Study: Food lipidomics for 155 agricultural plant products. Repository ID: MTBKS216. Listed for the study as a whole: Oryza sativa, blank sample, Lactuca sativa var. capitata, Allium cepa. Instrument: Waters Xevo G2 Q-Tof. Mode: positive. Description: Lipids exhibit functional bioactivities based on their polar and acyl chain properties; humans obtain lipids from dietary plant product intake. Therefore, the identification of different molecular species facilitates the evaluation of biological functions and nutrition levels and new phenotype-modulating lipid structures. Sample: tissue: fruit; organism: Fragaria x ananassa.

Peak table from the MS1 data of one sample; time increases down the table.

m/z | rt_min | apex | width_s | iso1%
118.089 | 12.70 | 3.4e2 | 1 | -
169.131 | 12.71 | 6.6e2 | 4 | -
234.052 | 12.71 | 2.7e2 | 2 | -
241.205 | 12.72 | 3.6e2 | 2 | -
190.955 | 12.72 | 6.9e2 | 3 | -
125.108 | 12.72 | 3.2e2 | 6 | -
391.278 | 12.73 | 5.6e2 | 1 | -
111.087 | 12.73 | 3.1e2 | 2 | -
118.086 | 12.73 | 2.5e2 | 2 | -
153.125 | 12.74 | 2.8e2 | 2 | -
128.107 | 12.74 | 9.3e2 | 1 | -
188.958 | 12.74 | 6.2e2 | 6 | -
129.104 | 12.74 | 3.3e2 | 4 | -
207.155 | 12.75 | 4.4e2 | 4 | -
149.020 | 12.76 | 4.2e2 | 3 | -
118.090 | 12.77 | 4.0e2 | 2 | -
129.101 | 12.77 | 3.8e2 | 2 | -
149.023 | 12.78 | 3.8e2 | 3 | -
114.091 | 12.78 | 3.3e2 | 5 | -
715.523 | 12.78 | 2.2e2 | 2 | -
149.931 | 12.79 | 8.2e2 | 15 | -
301.220 | 12.79 | 2.5e2 | 4 | -
527.861 | 12.79 | 2.2e2 | 2 | -
301.212 | 12.80 | 2.6e2 | 3 | -
128.109 | 12.80 | 4.3e2 | 4 | -
234.048 | 12.80 | 3.2e2 | 3 | -
896.761 | 12.81 | 1.0e3 | 2 | -
183.148 | 12.81 | 4.6e2 | 4 | -
169.133 | 12.82 | 4.9e2 | 4 | -
142.122 | 12.82 | 3.2e2 | 2 | -
129.105 | 12.82 | 4.5e2 | 2 | -
758.566 | 12.82 | 2.7e2 | 1 | -
147.931 | 12.83 | 9.2e2 | 10 | -
155.116 | 12.83 | 2.8e2 | 2 | -
156.134 | 12.83 | 5.7e2 | 3 | -
262.048 | 12.84 | 4.3e2 | 2 | -
190.957 | 12.85 | 9.0e2 | 2 | -
527.850 | 12.85 | 3.9e2 | 2 | -
114.088 | 12.86 | 3.1e2 | 4 | -
118.085 | 12.87 | 2.6e2 | 3 | -
111.093 | 12.87 | 2.2e2 | 1 | -
234.058 | 12.87 | 2.2e2 | 1 | -
541.876 | 12.88 | 4.9e2 | 2 | -
527.848 | 12.88 | 3.1e2 | 1 | -
128.107 | 12.89 | 5.7e2 | 1 | -
170.120 | 12.90 | 5.5e2 | 1 | -
190.963 | 12.90 | 5.0e2 | 2 | -
155.116 | 12.90 | 2.7e2 | 2 | -
171.148 | 12.91 | 4.7e2 | 3 | -
111.089 | 12.91 | 3.0e2 | 3 | -
139.123 | 12.92 | 2.2e2 | 2 | -
188.958 | 12.93 | 8.4e2 | 8 | -
149.930 | 12.93 | 9.3e2 | 9 | -
169.135 | 12.93 | 2.8e2 | 4 | -
170.126 | 12.94 | 4.5e2 | 2 | -
190.963 | 12.94 | 4.1e2 | 2 | -
188.960 | 12.95 | 7.0e2 | 2 | -
169.127 | 12.95 | 2.8e2 | 2 | -
128.108 | 12.95 | 3.1e2 | 6 | -
391.280 | 12.96 | 2.4e2 | 1 | -
251.189 | 12.96 | 4.6e2 | 2 | -
171.150 | 12.98 | 6.0e2 | 3 | -
170.125 | 12.99 | 7.8e2 | 2 | -
169.132 | 12.99 | 5.6e2 | 2 | -
129.102 | 12.99 | 2.7e2 | 3 | -
188.958 | 13.00 | 5.1e2 | 4 | -
111.094 | 13.00 | 2.7e2 | 3 | -
167.015 | 13.02 | 2.3e2 | 2 | -
190.955 | 13.03 | 7.7e2 | 2 | -
170.129 | 13.03 | 5.3e2 | 3 | -
128.105 | 13.04 | 4.0e2 | 2 | -
186.047 | 13.04 | 2.2e2 | 3 | -
169.132 | 13.04 | 2.9e2 | 2 | -
171.152 | 13.06 | 5.9e2 | 2 | -
186.043 | 13.06 | 3.9e2 | 3 | -
149.931 | 13.07 | 7.4e2 | 3 | -
190.960 | 13.07 | 5.9e2 | 3 | -
167.012 | 13.07 | 2.9e2 | 5 | -
144.984 | 13.09 | 4.4e2 | 1 | -
129.106 | 13.10 | 2.6e2 | 2 | -
114.088 | 13.10 | 4.3e2 | 2 | -
139.121 | 13.10 | 3.5e2 | 2 | -
188.958 | 13.11 | 6.8e2 | 3 | -
170.127 | 13.11 | 6.0e2 | 5 | -
169.136 | 13.11 | 2.8e2 | 3 | -
183.147 | 13.11 | 4.5e2 | 1 | -
207.153 | 13.12 | 2.2e2 | 2 | -
200.056 | 13.13 | 3.4e2 | 2 | -
111.093 | 13.14 | 2.5e2 | 2 | -
197.002 | 13.14 | 2.5e2 | 2 | -
144.980 | 13.14 | 2.6e2 | 5 | -
149.923 | 13.16 | 2.7e2 | 2 | -
169.132 | 13.17 | 2.2e2 | 4 | -
167.009 | 13.19 | 5.2e2 | 1 | -
111.089 | 13.20 | 2.3e2 | 4 | -
144.985 | 13.21 | 7.8e2 | 4 | -
182.984 | 13.21 | 2.2e2 | 2 | -
196.992 | 13.21 | 2.2e2 | 2 | -
128.107 | 13.22 | 2.3e2 | 3 | -
170.128 | 13.24 | 4.6e2 | 3 | -
190.961 | 13.25 | 6.5e2 | 1 | -
129.101 | 13.25 | 2.2e2 | 1 | -
147.931 | 13.25 | 8.4e2 | 27 | -
197.008 | 13.25 | 2.5e2 | 1 | -
188.958 | 13.25 | 7.9e2 | 4 | -
147.928 | 13.26 | 1.0e3 | 2 | -
167.010 | 13.26 | 2.5e2 | 2 | -
171.147 | 13.27 | 6.5e2 | 5 | -
149.931 | 13.27 | 7.0e2 | 11 | -
170.128 | 13.28 | 4.9e2 | 3 | -
111.085 | 13.28 | 3.5e2 | 1 | -
118.088 | 13.29 | 4.3e2 | 2 | -
105.955 | 13.29 | 2.8e2 | 2 | -
128.106 | 13.30 | 2.6e2 | 2 | -
190.957 | 13.30 | 8.5e2 | 3 | -
188.954 | 13.31 | 8.2e2 | 3 | -
149.930 | 13.31 | 7.2e2 | 6 | -
279.088 | 13.31 | 2.5e2 | 2 | -
196.998 | 13.32 | 3.2e2 | 2 | -
103.957 | 13.32 | 2.5e2 | 2 | -
170.128 | 13.33 | 4.5e2 | 3 | -
113.069 | 13.33 | 2.2e2 | 2 | -
111.093 | 13.34 | 2.4e2 | 4 | -
188.959 | 13.35 | 5.1e2 | 2 | -
190.958 | 13.38 | 6.2e2 | 1 | -
129.100 | 13.39 | 3.3e2 | 5 | -
147.936 | 13.40 | 6.5e2 | 2 | -
190.954 | 13.40 | 5.6e2 | 1 | -
149.926 | 13.40 | 5.5e2 | 1 | -
188.956 | 13.40 | 7.5e2 | 3 | -
170.131 | 13.40 | 3.5e2 | 4 | -
171.146 | 13.41 | 5.3e2 | 3 | -
111.087 | 13.42 | 2.8e2 | 2 | -
118.087 | 13.42 | 2.5e2 | 3 | -
170.133 | 13.44 | 2.9e2 | 3 | -
190.960 | 13.45 | 4.3e2 | 3 | -
188.959 | 13.46 | 5.6e2 | 4 | -
171.150 | 13.47 | 7.0e2 | 5 | -
146.983 | 13.47 | 5.2e2 | 2 | -
190.958 | 13.48 | 8.0e2 | 4 | -
170.129 | 13.49 | 4.5e2 | 5 | -
155.977 | 13.49 | 2.3e2 | 3 | -
146.980 | 13.50 | 8.7e2 | 7 | -
197.005 | 13.50 | 2.4e2 | 2 | -
103.955 | 13.51 | 3.4e2 | 3 | -
113.071 | 13.51 | 4.3e2 | 2 | -
149.932 | 13.54 | 7.8e2 | 9 | -
171.145 | 13.55 | 4.8e2 | 2 | -
182.985 | 13.55 | 2.7e2 | 3 | -
190.957 | 13.57 | 7.0e2 | 3 | -
188.957 | 13.57 | 6.7e2 | 8 | -
149.933 | 13.57 | 4.9e2 | 3 | -
111.091 | 13.59 | 2.9e2 | 2 | -
196.999 | 13.60 | 5.0e2 | 3 | -
128.114 | 13.62 | 2.8e2 | 1 | -
188.960 | 13.63 | 7.2e2 | 3 | -
128.107 | 13.63 | 2.3e2 | 3 | -
219.173 | 13.63 | 3.5e2 | 2 | -
129.105 | 13.63 | 3.2e2 | 2 | -
149.930 | 13.64 | 8.2e2 | 5 | -
155.975 | 13.64 | 3.1e2 | 3 | -
169.133 | 13.66 | 2.6e2 | 3 | -
190.957 | 13.67 | 3.8e2 | 2 | -
128.104 | 13.68 | 5.4e2 | 1 | -
251.180 | 13.71 | 3.0e2 | 2 | -
146.981 | 13.71 | 7.7e2 | 3 | -
147.935 | 13.71 | 4.0e2 | 2 | -
188.958 | 13.71 | 7.4e2 | 7 | -
196.999 | 13.73 | 3.0e2 | 2 | -
170.134 | 13.75 | 2.4e2 | 2 | -
147.934 | 13.80 | 9.3e2 | 2 | -
128.105 | 13.80 | 3.0e2 | 1 | -
149.020 | 13.81 | 2.6e2 | 2 | -
147.926 | 13.81 | 4.1e2 | 4 | -
111.090 | 13.81 | 2.9e2 | 2 | -
147.931 | 13.82 | 7.9e2 | 6 | -
118.087 | 13.82 | 2.3e2 | 2 | -
234.056 | 13.83 | 2.3e2 | 2 | -
149.933 | 13.85 | 6.0e2 | 7 | -
182.986 | 13.85 | 2.2e2 | 1 | -
149.927 | 13.86 | 7.7e2 | 4 | -
170.131 | 13.86 | 3.6e2 | 2 | -
105.952 | 13.86 | 2.7e2 | 1 | -
190.959 | 13.88 | 6.8e2 | 3 | -
170.129 | 13.89 | 7.1e2 | 3 | -
196.994 | 13.89 | 5.2e2 | 3 | -
182.981 | 13.90 | 2.2e2 | 2 | -
197.000 | 13.90 | 5.0e2 | 2 | -
171.151 | 13.91 | 3.9e2 | 3 | -
188.961 | 13.92 | 5.7e2 | 2 | -
188.958 | 13.93 | 7.2e2 | 2 | -
147.930 | 13.94 | 7.2e2 | 2 | -
128.107 | 13.94 | 2.7e2 | 4 | -
207.160 | 13.96 | 2.7e2 | 2 | -
197.000 | 13.96 | 3.9e2 | 1 | -
149.025 | 13.99 | 3.1e2 | 2 | -
171.139 | 14.01 | 3.9e2 | 4 | -
103.956 | 14.01 | 3.1e2 | 2 | -
118.085 | 14.02 | 4.4e2 | 1 | -
129.101 | 14.02 | 4.0e2 | 1 | -
